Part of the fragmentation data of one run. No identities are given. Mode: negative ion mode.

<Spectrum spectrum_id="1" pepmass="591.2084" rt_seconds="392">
<mz>61.9888 92.0236 122.9810 125.0137 135.0318 135.9691 138.0202 139.0209 141.0130 154.0611 155.0815 157.0195 161.0459 179.0611 193.0751 194.9484 203.8298 230.0575 239.0057 249.0330 553.3942 589.3016</mz>
<intensity>238 102 102 102 999 102 102 119 102 102 102 102 102 102 102 102 102 102 102 119 119 119</intensity>
</Spectrum>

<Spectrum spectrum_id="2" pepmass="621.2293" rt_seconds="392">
<mz>45.9919 61.9866 88.9875 100.9934 124.0023 129.1723 135.0318 147.0539 153.0598 154.0402 166.0871 195.0583 205.0394 229.0440 375.0494 457.0467 460.1555 479.0354 489.1708 501.0121 591.1692 603.2231</mz>
<intensity>49 999 49 49 57 49 49 49 49 49 49 49 49 49 114 49 49 49 114 57 171 57</intensity>
</Spectrum>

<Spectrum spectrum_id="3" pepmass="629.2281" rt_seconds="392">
<mz>72.9899 124.0085 142.0479 153.0233 158.9962 174.9907 193.0634 203.1022 227.0492 230.0234 243.0594 286.0625 287.0664 301.0179 307.1466 321.1187 352.9486 354.0610 372.0806 382.9696 549.2499 621.2204</mz>
<intensity>857 857 857 857 857 857 857 857 857 857 857 857 857 857 857 857 857 857 857 999 999 999</intensity>
</Spectrum>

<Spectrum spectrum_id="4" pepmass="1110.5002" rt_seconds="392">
<mz>46.9431 229.0334 292.9920 310.9908 519.2205 549.2334 611.3892 629.1897 667.1458 720.1252 756.3271 765.2694 845.6082 886.1930 930.5391 932.4005 946.3858 950.5969 954.2443 961.4859 1002.3623 1020.2471</mz>
<intensity>428 428 428 428 428 428 428 999 428 428 428 428 428 428 428 500 428 428 428 428 500 500</intensity>
</Spectrum>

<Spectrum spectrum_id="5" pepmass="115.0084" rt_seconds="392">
<mz>59.0169 81.9589 97.9311</mz>
<intensity>428 428 999</intensity>
</Spectrum>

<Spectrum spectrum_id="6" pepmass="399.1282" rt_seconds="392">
<mz>59.0115 61.9910 72.9899 85.0277 87.0088 96.9600 101.0216 113.0238 114.9849 124.0100 129.0141 133.0112 134.0554 137.0955 140.9796 147.0317 152.9902 161.0226 169.9908 171.0423 174.0679 279.1077</mz>
<intensity>428 999 428 428 428 428 428 500 428 428 428 428 500 428 428 428 500 428 428 428 428 500</intensity>
</Spectrum>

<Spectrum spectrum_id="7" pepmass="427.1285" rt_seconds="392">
<mz>41.0407 57.9743 59.0147 61.9866 80.9177 86.0285 87.0088 88.0330 105.0224 113.0238 115.0045 116.9295 126.0149 134.0505 141.0096 152.0010 155.9910 159.0085 177.0452 348.9967 365.2082 409.2653</mz>
<intensity>428 428 500 500 428 428 999 500 428 500 428 428 428 428 500 428 428 500 999 500 500 500</intensity>
</Spectrum>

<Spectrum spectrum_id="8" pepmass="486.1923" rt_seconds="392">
<mz>61.9910 71.0141 78.9577 87.0101 104.0410 144.0310 146.0416 188.0931 196.0172 200.9289 214.0424 295.0859 337.0893 346.0574 359.1427 382.1173 408.0125 424.1909 442.1482 468.0386 468.3062 486.1851</mz>
<intensity>333 285 285 333 333 333 333 333 666 666 333 333 333 666 666 333 999 333 666 666 666 666</intensity>
</Spectrum>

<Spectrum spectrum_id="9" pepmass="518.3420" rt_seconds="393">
<mz>42.0015 61.9899 62.9964 87.0141 96.0062 124.0069 140.0317 167.0374 175.0315 188.0873 193.0829 196.1470 221.0647 242.1924 249.0883 257.0332 306.0220 324.1172 422.0546 455.2997 486.2905 500.1786</mz>
<intensity>214 999 214 214 214 214 214 214 214 214 214 214 214 214 214 214 250 250 250 500 250 250</intensity>
</Spectrum>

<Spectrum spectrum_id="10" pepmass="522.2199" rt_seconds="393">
<mz>43.0176 61.9899 72.9947 92.9493 102.0297 113.0164 133.0112 151.9958 178.0564 179.0572 180.0439 184.1075 196.0506 200.0494 216.0372 234.0649 236.0859 239.0360 243.0987 257.1075 355.9938 375.0437</mz>
<intensity>856 999 856 856 856 856 999 856 999 999 856 856 856 856 999 999 856 856 856 856 999 999</intensity>
</Spectrum>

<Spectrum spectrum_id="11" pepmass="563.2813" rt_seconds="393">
<mz>61.0211 124.0069 173.0959 190.0738 193.0165 195.0523 203.0860 209.0511 227.0618 322.0208 324.9831 337.1538 340.0682 340.2107 355.1564 363.1379 375.0492 399.1844 405.1137 473.0623 500.3044 519.2330</mz>
<intensity>214 750 250 214 250 214 214 214 250 214 214 214 214 214 750 214 214 250 250 250 500 999</intensity>
</Spectrum>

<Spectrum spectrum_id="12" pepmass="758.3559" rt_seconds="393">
<mz>87.0062 122.9731 124.0069 126.0102 154.0540 162.0568 216.0516 238.0701 242.9585 257.1458 277.0502 291.0275 349.0282 352.1041 355.1537 403.0826 563.0759 563.2326 637.9724 678.1744 695.4245 714.3215</mz>
<intensity>856 856 856 856 856 856 999 856 856 856 856 856 856 856 856 999 999 999 999 999 999 999</intensity>
</Spectrum>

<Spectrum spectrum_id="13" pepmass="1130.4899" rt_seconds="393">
<mz>132.0292 155.0709 230.0617 298.9707 321.1387 332.1485 409.1089 450.1179 657.3270 695.4430 758.1675 758.3029 809.0651 838.2680 1024.5377 1056.0475 1070.4589 1081.4111 1100.0919</mz>
<intensity>856 856 856 856 856 856 856 856 856 856 856 999 856 856 856 856 856 856 856</intensity>
</Spectrum>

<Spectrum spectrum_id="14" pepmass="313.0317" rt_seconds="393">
<mz>43.0222 59.0137 61.9844 65.0133 72.9912 74.9881 78.9590 83.0529 85.0343 88.0370 91.0220 95.0229 97.0307 108.0232 112.9866 114.0947 115.0061 116.0726 119.0253 123.0433 217.0320 228.0838</mz>
<intensity>285 285 333 285 999 285 285 333 285 333 666 285 333 285 285 285 333 666 285 285 333 333</intensity>
</Spectrum>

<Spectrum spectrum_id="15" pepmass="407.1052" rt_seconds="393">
<mz>59.0126 61.9877 78.9852 80.9633 94.9818 148.9876 152.9868 164.9932 206.9899 225.0062</mz>
<intensity>123 184 123 123 184 123 123 123 184 999</intensity>
</Spectrum>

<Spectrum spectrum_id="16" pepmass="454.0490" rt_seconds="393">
<mz>61.9866 83.0478 136.0118 138.0236 172.9943 175.0242 182.0086 215.0161 218.0144 271.0090 274.0877 278.0735 289.0102 289.1129 289.9307 290.0863 312.0475 322.0336 340.0244 407.0822 409.1575 436.0294</mz>
<intensity>75 75 75 150 75 75 999 75 75 64 64 64 64 64 64 64 75 75 467 375 75 150</intensity>
</Spectrum>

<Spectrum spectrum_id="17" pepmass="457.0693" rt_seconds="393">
<mz>61.9922 71.0129 80.9671 96.9698 100.0353 101.0245 112.9507 114.9338 116.9189 124.0133 125.0279 127.9581 182.0181 195.0544 221.0648 235.0874 256.0295 262.0025 282.9810 375.0522 397.0229 439.2810</mz>
<intensity>428 428 428 999 428 500 428 500 428 428 428 428 500 500 500 999 500 500 999 999 500 500</intensity>
</Spectrum>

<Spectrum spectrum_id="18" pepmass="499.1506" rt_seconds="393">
<mz>61.9877 78.9565 80.9152 89.0313 111.0027 113.0359 116.0150 127.0409 128.0408 131.0252 144.0598 154.0664 155.0150 157.0019 159.0246 175.0279 235.0939 257.1483 439.1013 457.1490 481.1509 482.2674</mz>
<intensity>285 285 285 285 285 285 285 285 285 285 285 285 285 999 333 333 333 333 333 333 333 333</intensity>
</Spectrum>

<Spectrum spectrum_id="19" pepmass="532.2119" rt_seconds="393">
<mz>61.9888 72.9912 78.9203 113.0224 116.0362 128.0440 140.0235 146.0536 156.0385 176.0519 190.0371 193.0400 216.0456 257.0739 274.1086 275.0844 367.9529 431.9426 452.1838 469.3076 488.1861 499.1267</mz>
<intensity>685 192 385 96 192 192 96 96 96 192 96 96 289 96 289 999 96 96 96 289 96 192</intensity>
</Spectrum>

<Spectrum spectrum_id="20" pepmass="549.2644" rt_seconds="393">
<mz>78.9153 101.0697 188.0855 189.0871 205.0193 207.0102 216.0538 257.0784 359.1510 375.0358 379.0826 385.0543 391.1894 393.1207 398.0652 403.1957 404.1755 413.1211 469.3106 486.3249 505.3024 532.1990</mz>
<intensity>428 500 500 999 428 500 500 999 500 500 428 428 428 428 428 428 428 428 500 500 999 500</intensity>
</Spectrum>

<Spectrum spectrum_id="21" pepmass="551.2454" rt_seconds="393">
<mz>61.9888 87.0115 89.0287 98.9532 100.0381 110.0320 116.9296 131.0526 144.0699 150.0548 155.9823 160.0576 161.0548 170.0496 175.0781 244.0815 375.1447 375.7111 389.1630 422.1589 489.1398 507.2154</mz>
<intensity>200 400 171 400 200 171 171 400 171 171 171 171 999 171 400 599 171 171 200 200 200 200</intensity>
</Spectrum>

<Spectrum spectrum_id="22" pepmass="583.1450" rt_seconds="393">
<mz>96.9656 112.9627 116.9280 124.0086 126.9016 131.0124 141.0147 161.0655 195.0230 208.0730 220.0151 227.0090 268.0858 343.0838 380.1094 408.1973 413.1925 432.1646 523.0060 539.2377 565.3428 581.2817</mz>
<intensity>500 428 428 428 428 428 428 500 428 428 428 428 999 500 500 428 428 428 500 999 500 500</intensity>
</Spectrum>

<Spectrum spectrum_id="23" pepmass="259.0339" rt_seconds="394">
<mz>57.0345 59.0148 61.9922 71.0520 78.9228 81.0354 83.0490 84.0561 96.9712 98.0202 100.0747 110.9745 115.0106 125.0829 127.0409 131.0831 132.0923 153.1363 158.9643 171.0094 198.9559 241.1178</mz>
<intensity>856 999 856 856 856 856 999 999 999 856 999 856 856 856 856 999 856 856 856 999 999 999</intensity>
</Spectrum>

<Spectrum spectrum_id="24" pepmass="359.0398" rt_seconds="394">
<mz>59.0159 61.9910 70.0405 78.9627 85.0278 87.0023 89.0234 101.0230 111.0456 113.0254 121.0716 124.0039 125.0373 126.0655 128.0328 129.0302 130.0250 133.0161 134.9633 154.9887 258.9181 341.0772</mz>
<intensity>999 666 285 285 333 285 285 666 285 333 285 285 285 285 333 285 285 666 285 333 333 333</intensity>
</Spectrum>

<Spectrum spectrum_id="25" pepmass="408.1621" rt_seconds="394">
<mz>61.9888 80.9165 86.0246 87.0076 126.0324 127.0552 128.0376 143.0512 146.0230 153.0668 179.0498 185.0508 210.0867 217.0341 225.0463 225.9981 227.0853 243.9980 254.0859 272.0905 293.1244 370.2208</mz>
<intensity>666 666 333 333 333 666 666 999 333 333 333 333 666 666 333 333 285 333 666 666 333 333</intensity>
</Spectrum>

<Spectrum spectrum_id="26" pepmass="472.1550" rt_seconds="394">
<mz>61.9899 72.9948 110.9849 113.0284 119.9931 128.0392 130.0138 136.0101 138.1028 146.0400 149.9807 154.0193 157.0706 166.0201 182.0124 194.0117 208.0548 210.0827 222.0773 224.9809 242.1314 408.0951</mz>
<intensity>500 428 428 428 428 428 428 428 428 428 428 428 428 428 999 428 428 500 428 428 500 500</intensity>
</Spectrum>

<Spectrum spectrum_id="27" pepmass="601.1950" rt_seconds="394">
<mz>45.9919 101.0287 115.0121 116.9235 117.9255 141.0247 143.0109 194.0410 208.9537 218.0123 257.1528 258.1701 259.1578 388.9440 395.1685 400.2018 412.0764 472.1278 477.1703 521.1950 541.0046 583.2552</mz>
<intensity>285 285 285 999 285 285 285 285 285 285 285 285 285 285 285 285 285 666 666 333 333 333</intensity>
</Spectrum>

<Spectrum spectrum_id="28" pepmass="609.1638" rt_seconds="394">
<mz>96.9601 157.0055 218.0725 219.0823 257.0356 404.1388 413.1011 421.3969 421.9510 422.9041 423.0486 427.0062 428.9337 437.0923 437.3186 437.7125 484.2446 503.1030 529.1560 565.1724 571.2490 601.1989</mz>
<intensity>999 999 999 999 428 428 428 428 428 428 428 428 428 428 428 428 500 999 500 500 500 500</intensity>
</Spectrum>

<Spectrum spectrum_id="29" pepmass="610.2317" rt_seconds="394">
<mz>61.9877 130.0442 132.0293 158.0143 167.0393 218.0746 268.0766 318.1216 329.0213 341.1292 377.1643 446.0072 447.1654 448.1853 454.1462 460.1284 476.0291 504.0838 528.2867 549.9583 570.1780 592.2427</mz>
<intensity>171 200 200 200 200 200 999 171 171 400 599 171 200 171 171 171 171 200 200 200 200 200</intensity>
</Spectrum>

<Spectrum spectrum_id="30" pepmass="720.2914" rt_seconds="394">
<mz>119.0345 122.9732 124.0086 141.0130 200.0456 216.0415 268.0904 275.0820 275.2079 284.0742 317.0947 319.1325 374.9977 377.0143 388.0937 392.9508 407.0964 411.0614 431.1018 488.1178 492.1406 601.0887</mz>
<intensity>285 285 333 333 285 285 333 333 285 285 285 285 285 285 285 285 285 285 285 333 999 333</intensity>
</Spectrum>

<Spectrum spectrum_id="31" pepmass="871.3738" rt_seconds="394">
<mz>132.0374 189.9151 222.0919 244.1210 282.1778 336.9889 379.9122 419.1843 472.1248 492.1468 527.1214 549.2302 593.3342 596.3983 604.4077 622.7696 629.5212 635.9760 638.2817 720.1329 720.2875 827.2988</mz>
<intensity>856 856 856 856 856 856 856 856 856 856 856 856 856 856 856 856 856 856 856 999 999 999</intensity>
</Spectrum>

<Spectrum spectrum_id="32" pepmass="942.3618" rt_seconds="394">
<mz>101.9844 141.0147 165.0059 227.1086 253.0900 270.0706 280.1042 343.0942 383.2227 491.1964 505.9913 513.1734 537.0015 579.1389 613.0096 629.9373 631.2466 635.1754 656.0743 658.0880 871.3171 882.0355</mz>
<intensity>428 428 428 428 428 428 428 428 428 428 428 428 428 428 428 428 428 428 428 428 999 500</intensity>
</Spectrum>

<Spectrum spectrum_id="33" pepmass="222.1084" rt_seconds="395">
<mz>59.0125 61.9899 71.0140 79.9611 84.0406 88.0421 89.0352 96.9669 100.0366 107.0278 111.0336 124.0100 151.0253 160.0023 165.0309</mz>
<intensity>999 856 856 999 856 999 856 856 856 856 856 856 856 856 856</intensity>
</Spectrum>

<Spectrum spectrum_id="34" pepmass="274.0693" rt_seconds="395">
<mz>52.0174 58.0289 59.0147 65.9982 70.0286 71.0164 72.9911 87.0127 88.0382 96.0406 100.0718 101.0272 102.0609 110.0599 116.0709 117.9269 126.9046 129.0620 130.0857 136.9359 151.0080 168.1488</mz>
<intensity>428 428 999 428 428 428 428 428 428 428 428 500 428 428 428 428 428 428 999 428 428 500</intensity>
</Spectrum>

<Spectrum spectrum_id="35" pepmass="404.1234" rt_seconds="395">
<mz>61.9877</mz>
<intensity>999</intensity>
</Spectrum>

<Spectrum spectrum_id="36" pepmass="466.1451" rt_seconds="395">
<mz>61.9899 79.9560 89.0259 94.9831 101.0385 118.0505 119.0389 120.9740 122.9777 124.0084 127.0535 143.9955 154.0627 167.0500 182.9956 187.9967 218.0764 257.0714 262.1023 328.0988 404.0507 422.1237</mz>
<intensity>122 122 52 52 52 52 52 52 52 999 52 52 52 52 52 52 61 61 122 61 122 61</intensity>
</Spectrum>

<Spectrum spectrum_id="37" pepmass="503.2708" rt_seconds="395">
<mz>61.9910 72.9971 87.0101 101.0272 116.9264 161.0047 185.0525 235.0871 241.0193 263.0746 311.1690 322.9720 329.2019 355.1959 370.1662 374.0889 390.0668 391.0861 427.1364 440.3149 459.2150 473.1354</mz>
<intensity>999 214 214 250 214 250 250 214 214 250 250 250 999 250 250 250 250 500 250 500 250 250</intensity>
</Spectrum>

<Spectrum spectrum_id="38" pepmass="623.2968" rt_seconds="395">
<mz>61.9877 83.0438 96.9586 119.0328 128.0343 141.0179 145.0480 146.0059 171.0790 175.0147 402.1688 405.1503 486.2004 503.1655 530.2324 541.2426 543.3010 560.1981 579.0165 583.1697 601.7358 608.1406</mz>
<intensity>333 285 285 285 285 285 285 285 285 333 333 666 333 333 333 333 999 333 333 333 333 333</intensity>
</Spectrum>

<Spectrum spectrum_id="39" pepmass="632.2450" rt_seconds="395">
<mz>61.9877 87.0075 119.0359 135.0268 145.0125 154.0784 154.9938 161.0421 179.9986 189.0850 201.0284 202.0739 203.0159 211.9421 220.0732 290.0381 511.1437 569.3857 570.2444 572.1555 596.4216 623.1722</mz>
<intensity>999 140 163 140 140 140 140 140 327 140 140 140 140 140 163 163 163 163 163 163 327 163</intensity>
</Spectrum>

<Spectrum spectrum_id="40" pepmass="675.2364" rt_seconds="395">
<mz>61.9910 220.0816 221.0876 223.0708 318.1512 320.0164 325.7510 331.1273 353.0856 450.9738 502.2549 504.0611 542.2402 551.2007 595.2347 599.1360 612.3480 631.1823 631.3129 632.1924 657.1754 673.1149</mz>
<intensity>285 285 285 285 285 285 285 285 333 333 285 285 333 333 999 666 333 333 666 333 333 333</intensity>
</Spectrum>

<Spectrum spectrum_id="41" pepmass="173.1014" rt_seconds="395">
<mz>57.0354 68.9975 71.0187 73.0283 76.9711 78.9601 83.0527 97.0610 114.0524 136.9342 138.9991 154.9535</mz>
<intensity>78 78 78 78 364 182 78 78 78 999 78 182</intensity>
</Spectrum>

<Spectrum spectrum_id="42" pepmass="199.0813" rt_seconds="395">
<mz>43.0009 69.0349 76.9723 78.9601 79.9560 81.0378 84.0096 85.0315 86.0258 89.9551 93.0712 98.9348 99.9255 114.9652 116.9506 126.9853 155.0287 180.9481 182.0045</mz>
<intensity>500 428 428 500 428 428 428 428 428 428 428 428 428 428 999 428 428 500 428</intensity>
</Spectrum>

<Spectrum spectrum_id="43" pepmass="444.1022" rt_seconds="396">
<mz>75.0098 79.9547 100.0042 101.0243 109.0141 111.0054 112.0383 113.0521 115.0074 116.8792 124.0068 125.0371 128.0390 136.0099 143.0342 145.0683 150.0459 241.0824 301.0174 315.2076 409.1994 426.2363</mz>
<intensity>285 285 285 666 285 285 285 285 285 285 999 285 285 285 285 285 333 333 333 333 333 333</intensity>
</Spectrum>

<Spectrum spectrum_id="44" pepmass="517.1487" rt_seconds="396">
<mz>61.9931 103.0385 113.0267 118.0520 131.0411 133.0191 143.0812 157.0140 161.0474 166.0832 175.0313 177.0487 234.0647 295.1073 321.0477 324.9194 337.0244 339.1795 429.1600 454.3012 473.2269 480.9867</mz>
<intensity>666 333 999 285 285 285 285 285 333 285 666 285 333 285 333 285 285 285 333 333 333 333</intensity>
</Spectrum>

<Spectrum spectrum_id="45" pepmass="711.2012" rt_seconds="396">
<mz>79.9572 85.0276 96.9544 117.0190 122.9761 124.0052 126.0069 175.0239 195.0482 214.0606 220.0460 229.0671 238.7599 243.0196 248.0976 253.0583 280.0967 517.0732 531.2227 693.1872 708.9000 709.0048</mz>
<intensity>286 286 286 286 286 333 286 333 286 286 333 286 286 333 286 286 286 333 999 333 333 333</intensity>
</Spectrum>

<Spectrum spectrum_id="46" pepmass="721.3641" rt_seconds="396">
<mz>61.9887 122.9776 141.0145 175.0220 199.1280 217.0792 223.0833 265.1482 267.0968 275.0675 299.1478 324.1650 337.0812 421.1770 453.1936 526.0433 533.1744 538.9954 545.1990 552.9670 703.2093 711.2330</mz>
<intensity>214 250 214 214 214 214 214 214 250 214 214 214 214 250 250 214 214 214 214 214 250 999</intensity>
</Spectrum>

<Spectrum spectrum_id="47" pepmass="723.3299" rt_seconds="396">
<mz>78.9676 87.0087 161.0367 170.0438 202.0737 266.0712 282.2387 303.1228 318.2363 321.0629 407.1581 425.1084 453.2056 529.2585 578.1644 591.0726 622.2040 661.2016 705.1335 705.2529 721.3351 723.3218</mz>
<intensity>77 180 90 180 270 77 77 77 77 77 450 90 90 77 90 90 270 90 90 90 448 999</intensity>
</Spectrum>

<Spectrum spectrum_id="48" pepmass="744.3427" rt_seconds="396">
<mz>61.9898 124.0099 146.0160 154.0469 170.0529 173.0088 174.0325 181.0370 183.0145 185.1040 201.0841 202.0598 272.0761 298.9850 318.9688 321.0251 327.1346 681.4567 700.2683 705.2715 723.3445 726.2236</mz>
<intensity>161 138 138 138 138 138 138 138 138 138 161 161 138 138 138 161 138 161 999 161 482 161</intensity>
</Spectrum>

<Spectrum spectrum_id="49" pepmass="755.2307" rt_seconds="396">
<mz>61.9909 85.0238 110.9832 141.0228 175.0127 238.0265 267.9381 278.0941 302.0448 303.0127 318.0959 321.0352 322.0381 333.0298 339.1174 343.0259 366.7779 463.1259 528.1243 573.2078 700.2683 744.3044</mz>
<intensity>96 96 96 112 96 96 96 96 96 96 96 96 96 96 96 96 96 112 96 96 224 999</intensity>
</Spectrum>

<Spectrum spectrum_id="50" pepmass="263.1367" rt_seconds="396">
<mz>59.0147 61.9865 80.9682 85.0665 100.0380 112.0636 122.0413 124.0193 138.9395 145.1089 151.0183 157.0880 159.0243 160.0627 174.9960 178.0355 184.9836 203.1139 222.9720</mz>
<intensity>500 500 999 428 428 428 428 428 428 428 500 428 428 428 500 428 428 500 999</intensity>
</Spectrum>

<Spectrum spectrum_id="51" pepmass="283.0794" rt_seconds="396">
<mz>59.0114 61.9865 71.0140 72.9934 78.9601 80.9644 85.0341 89.0272 90.0178 93.0414 96.9668 99.0033 101.0229 102.0523 102.9658 120.9817 124.0099 125.0245 127.0518 143.0342 145.0530 239.0966</mz>
<intensity>999 666 285 333 666 285 285 285 285 285 285 285 333 285 285 285 285 285 285 333 333 333</intensity>
</Spectrum>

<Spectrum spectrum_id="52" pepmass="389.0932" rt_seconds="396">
<mz>59.0158 60.9925 61.9887 71.0163 79.9635 85.0626 87.0035 88.0381 89.0259 96.9599 97.0665 98.0270 100.9297 103.0014 108.0143 116.9278 128.0342 143.0409 175.0146 297.0466 345.1400 389.0875</mz>
<intensity>333 285 999 333 285 285 666 285 285 285 285 285 285 285 285 285 666 333 333 333 333 666</intensity>
</Spectrum>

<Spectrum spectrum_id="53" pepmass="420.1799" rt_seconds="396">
<mz>59.0136 61.9887 78.9214 79.9572 87.0113 98.0590 99.0313 100.0436 108.0435 111.0217 115.0104 124.0068 124.9726 130.0488 144.0663 152.0701 153.0317 216.0597 339.1795 357.2274 375.0488 380.0676</mz>
<intensity>285 666 285 285 333 285 285 666 285 285 285 285 285 285 285 285 285 333 333 999 333 666</intensity>
</Spectrum>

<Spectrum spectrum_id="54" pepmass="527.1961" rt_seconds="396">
<mz>59.0136 59.9848 61.9909 78.9601 156.9946 267.1037 288.0620 306.0733 330.0820 334.0564 348.0886 390.0999 402.0868 408.1142 426.1173 431.1215 447.1230 449.2830 465.2968 467.3118 491.1270 509.1660</mz>
<intensity>999 285 666 285 666 333 333 666 999 333 999 666 333 666 666 666 333 333 333 999 333 333</intensity>
</Spectrum>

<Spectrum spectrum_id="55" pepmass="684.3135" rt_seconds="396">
<mz>41.0128 60.9980 72.9898 83.0169 120.0160 127.0391 157.0140 203.9880 217.0813 218.9904 232.0330 251.0370 254.1459 272.0390 301.0491 308.0902 311.1663 325.1829 461.1531 467.3057 527.1753 666.3827</mz>
<intensity>856 856 856 856 856 856 856 856 856 856 856 856 856 856 856 856 856 856 856 856 999 999</intensity>
</Spectrum>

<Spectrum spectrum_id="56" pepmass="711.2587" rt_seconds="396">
<mz>116.0330 221.0707 223.0077 243.0152 274.1081 311.1738 321.1208 323.0122 336.0732 352.1723 359.0172 377.1282 386.0746 404.4348 504.9983 531.2195 543.1501 545.9966 549.1897 631.1572 667.2101 684.2770</mz>
<intensity>856 856 856 999 856 856 856 999 856 856 856 856 999 856 999 999 856 856 856 999 999 999</intensity>
</Spectrum>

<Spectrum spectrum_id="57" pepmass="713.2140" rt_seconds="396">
<mz>86.0271 96.9641 108.9965 116.9278 124.0037 141.0128 154.0469 172.9921 175.0183 182.9917 184.0254 220.0814 311.0697 313.1352 321.0452 332.9939 337.1483 549.1304 609.0867 653.1176 695.1310 711.2255</mz>
<intensity>285 285 285 285 285 285 285 285 666 285 285 285 285 285 285 285 285 333 333 333 333 999</intensity>
</Spectrum>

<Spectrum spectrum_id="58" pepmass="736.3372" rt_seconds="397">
<mz>131.0459 144.0747 145.0175 154.0591 163.0492 170.0383 175.0294 187.0786 193.0319 227.0997 244.0766 255.0204 284.1234 302.1229 328.1241 346.1302 407.1637 692.3105 713.1606 713.3671 718.2925 719.2608</mz>
<intensity>47 47 47 47 47 47 47 55 47 47 47 47 55 110 55 999 165 110 165 55 55 55</intensity>
</Spectrum>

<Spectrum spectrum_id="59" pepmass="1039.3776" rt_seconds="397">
<mz>96.0116 174.0751 175.0220 205.0934 235.0870 284.0879 302.1058 312.1115 321.0427 346.1302 380.1471 468.1931 563.3387 573.2482 620.1620 629.1323 643.1254 675.0665 691.2017 692.1072 692.3032 736.3207</mz>
<intensity>428 428 428 428 428 428 500 428 428 999 428 428 428 428 428 428 428 428 428 428 428 999</intensity>
</Spectrum>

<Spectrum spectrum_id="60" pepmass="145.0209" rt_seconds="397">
<mz>44.9956 53.0380 55.0191 56.9973 59.0136 60.9926 71.0093 72.9923 81.0353 83.0105 89.0299 100.9311</mz>
<intensity>285 285 333 999 285 999 666 666 285 285 285 285</intensity>
</Spectrum>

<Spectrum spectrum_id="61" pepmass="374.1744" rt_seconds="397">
<mz>59.0179 61.9854 68.0170 71.0176 83.0502 96.9628 101.0257 109.0171 110.0172 111.0410 112.0220 113.0268 115.0075 116.9249 120.0992 123.0463 145.0633 209.0896 210.0784 235.1065 283.2762 339.1176</mz>
<intensity>333 333 285 285 285 285 285 285 285 285 285 285 285 285 285 285 333 333 333 333 333 999</intensity>
</Spectrum>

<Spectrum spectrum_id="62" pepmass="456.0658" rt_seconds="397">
<mz>73.0283 78.9539 79.9535 80.9683 85.0342 96.9600 114.9954 124.0084 135.9985 154.9973 166.0163 173.0070 202.0099 208.0302 220.0253 257.0308 258.0366 275.0864 280.1321 282.0311 293.0783 295.9796</mz>
<intensity>70 60 70 70 60 70 140 999 70 70 209 209 70 209 140 70 70 60 60 410 60 60</intensity>
</Spectrum>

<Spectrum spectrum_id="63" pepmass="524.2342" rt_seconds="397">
<mz>83.0144 124.0037 188.1952 193.0632 197.0533 199.0171 206.0163 208.0262 213.0832 254.0744 266.1172 282.0122 284.1141 350.9578 360.0326 361.9951 375.1279 441.9914 456.2535 462.1770 480.2076 494.1966</mz>
<intensity>428 999 428 428 500 428 428 500 428 500 500 500 500 428 428 428 500 500 500 500 500 500</intensity>
</Spectrum>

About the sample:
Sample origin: Haliotis discus hannai
MS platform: ABI Sciex 5600 TripleTOF
Study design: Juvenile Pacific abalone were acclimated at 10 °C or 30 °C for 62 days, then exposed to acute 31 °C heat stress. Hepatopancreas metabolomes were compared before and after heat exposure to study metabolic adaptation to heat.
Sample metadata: material: hepatopancreas; method: negative ion mode, HILIC; acclimation: 30 °C for 62 days; treatment: 31 °C acute heat for 3 hours; chromatography: HILIC; Acquity UPLC BEH Amide (100 x 2.1mm, 1.7µm)
Project: Metabolomics Adaptation of Juvenile Pacific Abalone Haliotis discus hannai to Heat Stress
Repository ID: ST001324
